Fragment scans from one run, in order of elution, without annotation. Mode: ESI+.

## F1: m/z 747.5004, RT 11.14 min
Peak m/z	relative abundance
120.9616	11
184.0731	97
251.0897	41
252.0923	13
253.1028	10
269.1013	18
385.2762	12
744.5295	26
745.5331	14
747.5009	100

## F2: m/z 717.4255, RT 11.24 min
Peak m/z	relative abundance
184.0730	100
441.2171	22
497.2776	74
498.2804	36
498.6015	16
575.5165	18
576.4944	18
647.4550	16
715.5369	23
717.4250	19

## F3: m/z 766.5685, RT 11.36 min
Peak m/z	relative abundance
146.9803	26
184.0719	100
185.0759	16
195.0006	16
387.2855	18
577.5159	33
578.5160	19
627.5315	16
707.4951	24
766.5678	30

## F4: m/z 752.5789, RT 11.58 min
Peak m/z	relative abundance
146.9836	20
184.0736	10
253.0751	9
274.1430	15
320.1513	100
321.1499	11
338.1564	15
361.2741	13
571.4676	9
573.4934	11

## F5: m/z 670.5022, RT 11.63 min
Peak m/z	relative abundance
311.2881	7
446.2527	10
447.2524	10
554.7591	7
558.3749	21
558.4384	7
559.3780	18
559.4275	7
667.5709	10
670.5035	100

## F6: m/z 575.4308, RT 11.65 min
Peak m/z	relative abundance
182.1327	13
189.1637	10
266.1349	14
271.0084	12
296.2546	16
463.3059	43
463.3495	11
464.3036	15
532.9964	13
575.4294	100

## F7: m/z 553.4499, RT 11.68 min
Peak m/z	relative abundance
109.0653	33
135.0429	14
140.9530	16
181.0515	28
191.0328	14
199.0587	15
283.2652	15
327.2008	16
550.6289	100
551.6339	51

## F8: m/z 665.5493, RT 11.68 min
Peak m/z	relative abundance
121.0630	16
135.0822	16
150.0932	19
174.1278	18
204.1388	100
205.1393	29
276.1252	96
277.1281	20
294.1328	41
558.3801	26

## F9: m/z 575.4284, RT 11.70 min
Peak m/z	relative abundance
137.0500	3
153.0585	3
181.0502	5
333.1564	5
351.1740	12
463.3014	33
463.4073	4
464.3090	16
465.3116	4
575.4280	100

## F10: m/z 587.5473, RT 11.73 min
Peak m/z	relative abundance
176.0666	24
209.1214	13
227.1261	14
233.0268	16
326.8972	15
334.1212	15
418.2545	23
474.3138	24
476.3213	16
587.5472	100

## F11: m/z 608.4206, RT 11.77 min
Peak m/z	relative abundance
87.0400	13
254.2861	12
282.3174	36
309.3172	12
312.3171	16
383.0077	15
400.2607	13
552.6254	13
606.5507	19
608.4207	100

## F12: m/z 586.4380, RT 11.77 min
Peak m/z	relative abundance
93.0683	16
363.1854	16
418.2516	34
474.3159	100
475.3145	32
476.3127	15
530.3691	41
531.3847	13
532.3656	14
586.4370	14

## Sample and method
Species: Homo sapiens
Acquired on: maXis
Study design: Sputum samples were collected from a single non-cystic fibrosis patient at several time points. The design is a longitudinal series with three injections per time point, plus blanks.
Time: day -65
Material: sputum
Method: maXis
Clinical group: non-cystic fibrosis
Title: Rapid Response non-CF1
Keywords: sputum
Accession: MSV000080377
